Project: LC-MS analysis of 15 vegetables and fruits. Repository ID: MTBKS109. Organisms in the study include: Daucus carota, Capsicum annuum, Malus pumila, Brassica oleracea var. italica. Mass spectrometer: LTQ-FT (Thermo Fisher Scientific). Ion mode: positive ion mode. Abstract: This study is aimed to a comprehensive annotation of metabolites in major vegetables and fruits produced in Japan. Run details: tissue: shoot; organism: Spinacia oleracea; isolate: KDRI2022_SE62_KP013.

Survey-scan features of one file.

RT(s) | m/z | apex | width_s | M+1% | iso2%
5766 | 583.413 | 2.7e4 | 33 | 42 | -
5766 | 666.457 | 2.3e4 | 28 | 48 | -
5766 | 482.324 | 1.5e4 | 37 | - | -
5771 | 686.447 | 5.0e4 | 54 | 43 | -
5771 | 516.390 | 2.0e4 | 41 | - | -
5775 | 618.426 | 1.2e5 | 44 | - | -
5775 | 458.348 | 2.0e4 | 42 | - | -
5775 | 964.823 | 1.5e4 | 77 | - | -
5775 | 620.433 | 1.5e4 | 36 | - | -
5779 | 556.359 | 4.7e4 | 21 | 64 | -
5779 | 557.359 | 4.4e4 | 21 | 69 | -
5779 | 750.202 | 2.7e4 | 103 | - | -
5779 | 707.508 | 2.6e4 | 34 | 68 | -
5779 | 612.644 | 2.2e4 | 197 | - | -
5779 | 381.228 | 2.1e4 | 25 | - | -
5779 | 1019.792 | 1.7e4 | 25 | - | -
5779 | 674.481 | 1.6e4 | 113 | - | -
5783 | 661.522 | 1.3e5 | 30 | 54 | 24
5783 | 959.828 | 1.3e5 | 21 | 78 | 37
5783 | 335.258 | 1.1e5 | 25 | 23 | -
5783 | 1041.762 | 8.9e4 | 25 | 74 | 36
5783 | 682.580 | 6.5e4 | 25 | 49 | -
5783 | 729.475 | 5.7e4 | 21 | 66 | -
5783 | 673.219 | 2.9e4 | 172 | - | -
5783 | 380.228 | 2.7e4 | 30 | 56 | -
5783 | 243.211 | 2.5e4 | 30 | - | -
5783 | 843.094 | 2.1e4 | 122 | - | -
5783 | 782.529 | 2.1e4 | 21 | - | -
5783 | 441.319 | 2.0e4 | 41 | - | -
5783 | 1017.832 | 2.0e4 | 16 | - | -
5783 | 472.363 | 1.8e4 | 39 | - | -
5783 | 758.442 | 1.8e4 | 34 | - | -
5783 | 279.232 | 1.7e4 | 39 | - | -
5783 | 394.296 | 1.6e4 | 25 | - | -
5783 | 526.024 | 1.4e4 | 36 | - | -
5783 | 610.563 | 1.4e4 | 113 | - | -
5787 | 937.870 | 1.4e4 | 34 | - | -
5791 | 796.522 | 6.0e4 | 30 | 50 | 16
5791 | 817.451 | 3.0e4 | 36 | 44 | -
5791 | 747.086 | 2.1e4 | 88 | - | -
5791 | 548.377 | 1.7e4 | 26 | - | -
5800 | 623.251 | 2.6e4 | 36 | - | -
5800 | 428.337 | 1.8e4 | 73 | - | -
5805 | 423.273 | 2.3e4 | 24 | - | -
5805 | 500.358 | 2.0e4 | 24 | - | -
5805 | 624.209 | 2.0e4 | 26 | - | -
5810 | 658.409 | 1.8e4 | 48 | 36 | -
5820 | 601.266 | 2.1e4 | 82 | - | -
5823 | 579.283 | 1.9e5 | 73 | 34 | 10
5823 | 596.310 | 1.6e5 | 82 | 33 | -
5823 | 617.239 | 7.8e4 | 82 | 33 | 17
5823 | 561.273 | 5.8e4 | 69 | 33 | -
5826 | 887.537 | 1.5e4 | 55 | - | -
5826 | 952.579 | 1.5e4 | 34 | 42 | -
5831 | 891.568 | 5.7e4 | 73 | 55 | 26
5831 | 908.597 | 5.1e4 | 77 | 58 | -
5831 | 873.558 | 4.8e4 | 64 | 56 | 22
5831 | 633.202 | 1.6e4 | 73 | - | -
5840 | 598.310 | 1.5e4 | 81 | - | -
5840 | 716.230 | 1.4e4 | 66 | 71 | 57
5844 | 702.215 | 2.4e4 | 71 | - | -
5849 | 480.332 | 1.8e5 | 24 | 26 | -
5849 | 518.289 | 3.2e4 | 24 | - | -
5849 | 511.374 | 1.9e4 | 24 | - | -
5849 | 667.178 | 1.4e4 | 98 | - | -
5860 | 609.271 | 7.2e4 | 29 | 49 | -
5860 | 613.692 | 1.7e4 | 39 | - | -
5860 | 703.215 | 1.5e4 | 76 | - | -
5860 | 964.821 | 1.4e4 | 33 | - | -
5864 | 361.222 | 1.6e5 | 23 | 21 | -
5864 | 259.154 | 1.0e5 | 23 | 17 | -
5864 | 434.275 | 8.0e4 | 23 | 24 | -
5864 | 273.097 | 5.3e4 | 23 | 20 | -
5864 | 487.301 | 3.3e4 | 23 | - | -
5864 | 827.439 | 3.3e4 | 17 | - | -
5864 | 269.138 | 2.5e4 | 23 | - | -
5864 | 185.081 | 2.4e4 | 23 | - | -
5864 | 448.290 | 2.2e4 | 28 | - | -
5864 | 534.327 | 1.4e4 | 17 | - | -
5869 | 425.214 | 1.4e5 | 23 | 21 | -
5869 | 213.076 | 1.7e4 | 32 | - | -
5873 | 612.645 | 1.4e4 | 72 | - | -
5882 | 327.271 | 1.5e5 | 866 | - | -
5886 | 721.335 | 3.1e4 | 24 | - | -
5897 | 324.289 | 6.2e4 | 25 | 20 | -
5902 | 391.264 | 2.6e4 | 30 | 31 | -
5907 | 721.558 | 3.8e4 | 30 | 47 | -
5907 | 801.479 | 1.4e4 | 41 | - | -
5911 | 489.227 | 4.5e4 | 23 | 32 | -
5911 | 520.270 | 2.9e4 | 23 | - | -
5911 | 527.186 | 1.5e4 | 23 | - | -
5916 | 796.520 | 4.1e4 | 35 | 47 | -
5916 | 817.451 | 3.3e4 | 35 | 51 | 24
5916 | 955.510 | 2.1e4 | 21 | 68 | -
5916 | 583.414 | 1.4e4 | 36 | - | -
5916 | 664.443 | 1.4e4 | 21 | - | -
5920 | 609.271 | 1.7e4 | 33 | 61 | -
5924 | 623.250 | 1.9e4 | 23 | - | -
5932 | 644.495 | 1.5e4 | 29 | - | -
5943 | 755.329 | 6.4e4 | 26 | 51 | 12
5954 | 639.403 | 2.7e4 | 52 | 44 | -
5954 | 750.203 | 1.8e4 | 58 | - | -
5957 | 616.410 | 1.9e5 | 50 | - | -
5957 | 617.418 | 1.2e5 | 52 | - | -
5957 | 655.376 | 5.4e4 | 53 | 46 | 19
5957 | 631.399 | 3.2e4 | 50 | - | -
5957 | 632.402 | 2.3e4 | 61 | - | -
5957 | 429.089 | 1.8e4 | 30 | 44 | -
5957 | 613.693 | 1.6e4 | 46 | - | -
5961 | 633.414 | 5.7e4 | 46 | 44 | 15
5961 | 445.120 | 4.4e4 | 30 | 41 | 26
5961 | 671.369 | 3.1e4 | 42 | 52 | -
5961 | 482.324 | 3.0e4 | 90 | - | -
5961 | 598.399 | 1.9e4 | 58 | - | -
5961 | 747.086 | 1.8e4 | 128 | - | -
5961 | 649.405 | 1.6e4 | 50 | - | -
5964 | 581.400 | 1.4e5 | 61 | - | -
5964 | 597.395 | 2.1e4 | 54 | - | -
5964 | 426.303 | 1.6e4 | 12 | - | -
5976 | 582.402 | 6.4e4 | 61 | - | -
5976 | 556.444 | 1.5e4 | 27 | - | -
5980 | 962.239 | 1.6e4 | 144 | - | -
5988 | 355.070 | 2.1e4 | 164 | - | -
5999 | 577.127 | 2.1e4 | 141 | - | -
6004 | 649.559 | 1.9e5 | 19 | 46 | 12
6004 | 961.843 | 6.6e4 | 19 | 72 | 39
6004 | 355.285 | 6.6e4 | 23 | 18 | -
6004 | 337.274 | 5.0e4 | 19 | 20 | -
6004 | 263.237 | 3.7e4 | 23 | - | -
6004 | 663.536 | 3.3e4 | 19 | - | -
6004 | 727.537 | 2.2e4 | 19 | - | -
6004 | 709.526 | 1.7e4 | 23 | - | -
6004 | 512.416 | 1.7e4 | 19 | - | -
6004 | 594.159 | 1.5e4 | 160 | - | -
6007 | 601.266 | 1.6e4 | 33 | - | -
6011 | 282.279 | 1.5e5 | 38 | 17 | -
6011 | 970.613 | 5.4e4 | 28 | 58 | -
6011 | 611.468 | 4.2e4 | 17 | 37 | -
6011 | 310.311 | 2.7e4 | 25 | - | -
6011 | 561.271 | 1.8e4 | 29 | - | -
6014 | 583.415 | 1.6e5 | 44 | 48 | -
6014 | 596.311 | 1.1e5 | 33 | 34 | 11
6014 | 617.240 | 7.8e4 | 38 | 29 | -
6014 | 328.286 | 7.3e4 | 38 | 28 | -
6014 | 579.284 | 5.2e4 | 33 | - | -
6014 | 991.542 | 3.5e4 | 22 | 55 | -
6014 | 468.390 | 3.0e4 | 14 | - | -
6014 | 773.521 | 2.5e4 | 17 | - | -
6014 | 593.158 | 2.5e4 | 185 | - | -
6014 | 359.328 | 1.8e4 | 17 | - | -
6018 | 631.113 | 6.9e4 | 101 | 63 | 55
6021 | 891.567 | 6.3e4 | 38 | 48 | -
6021 | 878.478 | 3.1e4 | 13 | - | -
6021 | 558.400 | 2.4e4 | 13 | - | -
6021 | 895.704 | 2.0e4 | 30 | - | -
6021 | 438.379 | 1.9e4 | 19 | - | -
6024 | 908.596 | 1.7e5 | 26 | 51 | 26
6024 | 824.553 | 6.4e4 | 24 | 45 | -
6024 | 568.332 | 4.5e4 | 13 | - | -
6024 | 684.203 | 4.5e4 | 490 | - | -
6024 | 685.204 | 3.7e4 | 30 | - | -
6024 | 698.216 | 3.2e4 | 60 | - | -
6024 | 649.820 | 2.1e4 | 30 | - | -
6024 | 672.377 | 1.6e4 | 30 | - | -
6024 | 845.484 | 1.6e4 | 27 | - | -
6028 | 951.841 | 1.5e5 | 16 | 87 | 54
6028 | 657.568 | 9.5e4 | 16 | - | -
6028 | 673.219 | 7.4e4 | 293 | - | -
6028 | 675.748 | 6.4e4 | 67 | - | -
6028 | 677.019 | 5.9e4 | 130 | - | -
6028 | 929.524 | 5.3e4 | 19 | 60 | 25
6028 | 614.737 | 5.2e4 | 74 | - | -
6028 | 1287.166 | 4.3e4 | 19 | - | -
6028 | 674.482 | 4.1e4 | 48 | - | -
6028 | 747.087 | 4.0e4 | 205 | - | -
6028 | 843.096 | 3.8e4 | 21 | - | -
6028 | 748.639 | 3.7e4 | 30 | - | -
6028 | 671.962 | 3.5e4 | 299 | - | -
6028 | 345.282 | 3.5e4 | 41 | - | -
6028 | 873.558 | 3.4e4 | 30 | 54 | -
6028 | 279.232 | 3.4e4 | 13 | - | -
6028 | 964.821 | 3.4e4 | 167 | - | -
6028 | 642.570 | 3.1e4 | 22 | - | -
6028 | 299.201 | 3.1e4 | 19 | - | -
6028 | 591.520 | 2.8e4 | 13 | - | -
6028 | 686.202 | 2.7e4 | 64 | 40 | -
6028 | 267.268 | 2.5e4 | 19 | - | -
6028 | 565.408 | 2.4e4 | 58 | - | -
6028 | 638.214 | 2.4e4 | 33 | 63 | -
6028 | 841.131 | 2.2e4 | 38 | - | -
6028 | 338.342 | 2.2e4 | 27 | - | -
6028 | 700.215 | 2.1e4 | 16 | - | -
6028 | 610.568 | 2.1e4 | 54 | - | -
6028 | 373.326 | 1.8e4 | 16 | - | -
6028 | 1038.845 | 1.8e4 | 19 | - | -
6028 | 663.455 | 1.7e4 | 62 | - | -
6028 | 676.593 | 1.6e4 | 27 | - | -
6028 | 611.604 | 1.5e4 | 24 | - | -
6028 | 372.330 | 1.5e4 | 22 | - | -
6028 | 401.282 | 1.5e4 | 19 | - | -
6031 | 367.263 | 1.0e5 | 13 | - | -
6031 | 602.428 | 7.9e4 | 23 | 24 | 21
6031 | 679.546 | 7.4e4 | 16 | 58 | -
6031 | 750.203 | 4.9e4 | 27 | - | -
6031 | 349.254 | 4.1e4 | 16 | - | -
6031 | 674.586 | 3.8e4 | 16 | - | -
6031 | 363.310 | 3.5e4 | 13 | - | -
6031 | 585.426 | 2.9e4 | 27 | - | -
6031 | 794.510 | 2.5e4 | 13 | - | -
6031 | 959.672 | 2.3e4 | 95 | - | -
6031 | 615.790 | 2.3e4 | 100 | - | -
6031 | 427.379 | 2.2e4 | 34 | - | -
6031 | 839.159 | 1.9e4 | 23 | - | -
6034 | 652.480 | 4.2e4 | 27 | 44 | -
6034 | 694.502 | 1.7e4 | 66 | - | -
6041 | 961.843 | 8.9e4 | 15 | 66 | -
6041 | 623.251 | 3.6e4 | 14 | - | -
6041 | 319.284 | 2.3e4 | 11 | - | -
6041 | 249.206 | 1.7e4 | 92 | - | -
6045 | 649.559 | 1.7e5 | 18 | 51 | -
6045 | 709.525 | 3.8e4 | 15 | - | -
6045 | 355.287 | 3.4e4 | 17 | - | -
6048 | 607.255 | 9.7e4 | 18 | 43 | -
6048 | 614.484 | 3.5e4 | 21 | 31 | -
6048 | 521.093 | 1.7e4 | 82 | - | -
6048 | 407.279 | 1.6e4 | 13 | - | -
6052 | 581.409 | 2.4e4 | 52 | - | -
6052 | 482.406 | 2.3e4 | 40 | - | -
6052 | 613.704 | 2.1e4 | 24 | - | -
6055 | 465.380 | 1.5e4 | 26 | - | -
6058 | 570.459 | 3.6e4 | 48 | 31 | -
6058 | 336.326 | 1.8e4 | 29 | - | -
6062 | 617.421 | 1.4e5 | 17 | - | -
6062 | 635.426 | 7.3e4 | 17 | - | -
6062 | 913.712 | 4.6e4 | 14 | - | -
6062 | 438.379 | 1.6e4 | 34 | - | -
6065 | 655.277 | 5.0e4 | 23 | - | -
6065 | 547.362 | 1.5e4 | 69 | - | -
6069 | 968.590 | 3.5e4 | 16 | 64 | -
6069 | 843.095 | 2.5e4 | 19 | - | -
6069 | 789.518 | 1.7e4 | 27 | - | -
6072 | 377.326 | 1.7e4 | 44 | - | -
6072 | 989.522 | 1.6e4 | 19 | - | -
6075 | 824.552 | 8.4e4 | 26 | 51 | -
6075 | 845.481 | 4.1e4 | 26 | 52 | -
6078 | 592.547 | 2.5e4 | 14 | - | -
6078 | 280.264 | 1.9e4 | 14 | - | -
6078 | 627.457 | 1.9e4 | 38 | - | -
6081 | 898.553 | 4.3e4 | 12 | 47 | -
6081 | 627.466 | 1.6e4 | 33 | - | -
6084 | 780.526 | 7.9e4 | 22 | 48 | -
6084 | 745.488 | 5.1e4 | 17 | - | -
6084 | 801.455 | 5.1e4 | 22 | 52 | -
6084 | 1120.597 | 1.7e4 | 26 | - | -
6084 | 405.264 | 1.7e4 | 11 | - | -
6084 | 436.308 | 1.6e4 | 14 | - | -
6086 | 375.268 | 1.3e5 | 14 | 29 | -
6086 | 745.494 | 6.0e4 | 28 | - | -
6086 | 705.564 | 5.6e4 | 10 | - | -
6086 | 583.442 | 4.1e4 | 14 | - | -
6086 | 657.571 | 1.4e4 | 105 | - | -
6089 | 748.642 | 2.6e4 | 61 | - | -
6089 | 954.863 | 2.0e4 | 115 | - | -
6091 | 603.433 | 1.8e4 | 15 | - | -
6097 | 609.271 | 6.5e4 | 19 | 34 | -
6097 | 663.447 | 1.4e4 | 43 | - | -
6099 | 952.846 | 3.8e4 | 100 | - | -
6099 | 634.416 | 1.8e4 | 14 | - | -
6102 | 336.326 | 1.1e5 | 18 | 24 | -
6102 | 526.432 | 3.3e4 | 32 | 44 | -
6105 | 583.412 | 3.8e4 | 19 | 41 | -
6105 | 649.799 | 1.7e4 | 24 | - | -
6107 | 393.279 | 1.3e5 | 13 | 27 | -
6107 | 705.565 | 6.0e4 | 17 | 66 | -
6107 | 392.271 | 2.6e4 | 13 | - | -
6107 | 1286.166 | 2.3e4 | 64 | - | -
6107 | 280.263 | 1.5e4 | 15 | - | -
6110 | 503.331 | 1.4e4 | 32 | - | -
6112 | 595.255 | 1.5e5 | 13 | 40 | -
6112 | 1088.641 | 4.6e4 | 28 | 53 | -
6112 | 1109.575 | 2.2e4 | 23 | - | -
6116 | 607.255 | 6.5e4 | 18 | - | -
6116 | 750.201 | 3.2e4 | 66 | - | -
6116 | 1286.191 | 2.0e4 | 36 | - | -
6116 | 521.094 | 1.5e4 | 68 | - | -
6120 | 801.452 | 3.9e4 | 16 | - | -
6120 | 300.290 | 3.3e4 | 18 | - | -
6123 | 609.271 | 1.3e5 | 14 | 40 | -
6123 | 780.525 | 6.4e4 | 20 | 39 | -
6123 | 337.236 | 1.5e4 | 18 | - | -
6127 | 639.285 | 1.4e5 | 12 | 43 | -
6127 | 1250.151 | 4.3e4 | 71 | 112 | -
6127 | 637.266 | 2.2e4 | 20 | - | -
6127 | 614.485 | 1.9e4 | 16 | - | -
6131 | 484.401 | 2.0e4 | 93 | 40 | -
6133 | 623.290 | 1.0e5 | 13 | 36 | -
6133 | 1287.175 | 2.3e4 | 99 | 64 | -
6133 | 761.483 | 1.7e4 | 13 | - | -
6135 | 619.433 | 1.2e5 | 29 | 26 | -
6135 | 778.509 | 3.7e4 | 13 | 52 | -
6135 | 799.436 | 2.0e4 | 21 | - | -
6138 | 537.536 | 2.9e4 | 96 | - | -
6138 | 680.512 | 2.3e4 | 51 | - | -
6141 | 198.185 | 2.1e4 | 149 | - | -
6148 | 435.290 | 1.6e4 | 26 | - | -
6152 | 401.284 | 1.2e5 | 20 | 29 | -
6152 | 418.286 | 7.5e4 | 16 | 34 | -
6152 | 846.056 | 1.4e4 | 31 | - | -
6155 | 645.211 | 1.7e5 | 21 | 41 | -
6155 | 606.249 | 6.6e4 | 17 | - | -
6155 | 629.238 | 6.6e4 | 17 | 30 | -
6155 | 962.245 | 3.0e4 | 30 | - | -
6155 | 748.640 | 2.7e4 | 40 | - | -
6155 | 526.041 | 2.6e4 | 40 | - | -
6158 | 612.644 | 3.2e4 | 129 | - | -
6158 | 959.685 | 2.1e4 | 21 | - | -
6158 | 778.506 | 2.0e4 | 10 | - | -
6158 | 610.571 | 1.6e4 | 33 | - | -
6158 | 611.607 | 1.4e4 | 30 | - | -
6161 | 605.241 | 3.2e4 | 19 | - | -
6161 | 439.303 | 2.0e4 | 19 | - | -
6161 | 670.713 | 1.8e4 | 76 | - | -
6161 | 649.813 | 1.8e4 | 46 | - | -
6163 | 631.399 | 4.3e4 | 15 | 47 | -
6163 | 519.140 | 3.4e4 | 15 | - | -
6163 | 554.176 | 3.0e4 | 12 | 58 | -
6163 | 371.101 | 2.8e4 | 22 | - | -
6163 | 648.401 | 2.8e4 | 13 | - | -
6163 | 565.408 | 2.4e4 | 15 | - | -
6163 | 615.784 | 2.1e4 | 29 | - | -
6163 | 452.394 | 1.5e4 | 10 | - | -
6163 | 593.278 | 1.4e4 | 19 | - | -
6165 | 937.864 | 1.5e5 | 15 | 85 | 47
6165 | 352.321 | 1.1e5 | 19 | 19 | -
6165 | 1251.157 | 5.8e4 | 16 | 68 | -
6165 | 583.415 | 5.5e4 | 26 | 47 | -
6165 | 843.093 | 3.2e4 | 124 | - | -
6165 | 568.191 | 2.8e4 | 12 | - | -
6165 | 664.604 | 2.7e4 | 13 | - | -
6165 | 383.363 | 2.1e4 | 14 | - | -
6165 | 1287.160 | 2.0e4 | 26 | - | -
6165 | 634.471 | 1.7e4 | 15 | - | -
6168 | 326.305 | 7.6e4 | 19 | - | -
6168 | 604.406 | 2.1e4 | 44 | - | -
6168 | 335.295 | 1.9e4 | 13 | - | -
6171 | 339.253 | 6.1e4 | 12 | - | -
6174 | 651.576 | 2.6e4 | 11 | - | -
6177 | 441.336 | 6.3e4 | 18 | - | -
6177 | 539.265 | 3.7e4 | 17 | - | -
6186 | 938.288 | 6.9e4 | 42 | 86 | 79
6186 | 924.273 | 4.7e4 | 38 | 74 | 64
6188 | 625.558 | 5.1e4 | 12 | - | -
6193 | 672.375 | 1.5e4 | 42 | - | -
6197 | 623.250 | 2.9e4 | 28 | - | -
6201 | 439.305 | 3.1e4 | 17 | - | -
6201 | 967.408 | 2.1e4 | 39 | - | -
6201 | 496.425 | 1.6e4 | 63 | - | -
6209 | 694.494 | 2.5e4 | 66 | - | -
6214 | 496.419 | 1.9e4 | 26 | - | -
6218 | 581.404 | 6.7e4 | 27 | - | -
6218 | 645.417 | 6.4e4 | 44 | 46 | -
6218 | 674.482 | 3.5e4 | 115 | - | -
6218 | 665.405 | 2.4e4 | 56 | - | -
6222 | 633.416 | 1.0e5 | 63 | - | -
6222 | 649.415 | 8.1e4 | 35 | - | -
6222 | 648.461 | 7.0e4 | 57 | - | -
6222 | 675.748 | 5.1e4 | 88 | - | -
6222 | 750.201 | 3.7e4 | 158 | - | -
6222 | 634.410 | 3.5e4 | 56 | - | -
6222 | 895.706 | 3.3e4 | 40 | - | -
6222 | 612.644 | 3.1e4 | 129 | - | -
6222 | 959.674 | 2.5e4 | 69 | - | -
6222 | 507.347 | 2.3e4 | 53 | - | -
6222 | 600.309 | 1.5e4 | 35 | - | -
6227 | 671.366 | 1.6e4 | 38 | - | -
6227 | 604.442 | 1.5e4 | 31 | - | -
6232 | 614.738 | 4.0e4 | 192 | - | -
6232 | 962.241 | 2.8e4 | 75 | - | -
6232 | 563.835 | 1.4e4 | 82 | - | -
6236 | 688.427 | 2.3e4 | 36 | - | -
6236 | 310.311 | 2.2e4 | 47 | - | -
6236 | 599.298 | 1.8e4 | 57 | - | -
6236 | 649.807 | 1.6e4 | 30 | - | -
6236 | 563.827 | 1.4e4 | 30 | - | -
6242 | 623.288 | 9.5e4 | 18 | - | -
6242 | 661.409 | 4.7e4 | 35 | 47 | -
6242 | 632.412 | 4.3e4 | 43 | - | -
6242 | 631.401 | 4.2e4 | 57 | - | -
6242 | 1219.874 | 4.0e4 | 14 | - | -
6242 | 650.414 | 2.8e4 | 38 | - | -
6242 | 1218.874 | 2.5e4 | 18 | - | -
6242 | 420.302 | 2.4e4 | 36 | - | -
6242 | 417.280 | 2.3e4 | 31 | - | -
6242 | 597.396 | 2.2e4 | 53 | - | -
6242 | 665.394 | 1.9e4 | 46 | - | -
6245 | 748.641 | 3.3e4 | 49 | - | -
6245 | 552.336 | 2.0e4 | 20 | - | -
6245 | 959.677 | 1.9e4 | 23 | - | -
6245 | 610.563 | 1.6e4 | 81 | - | -
6245 | 751.769 | 1.6e4 | 38 | - | -
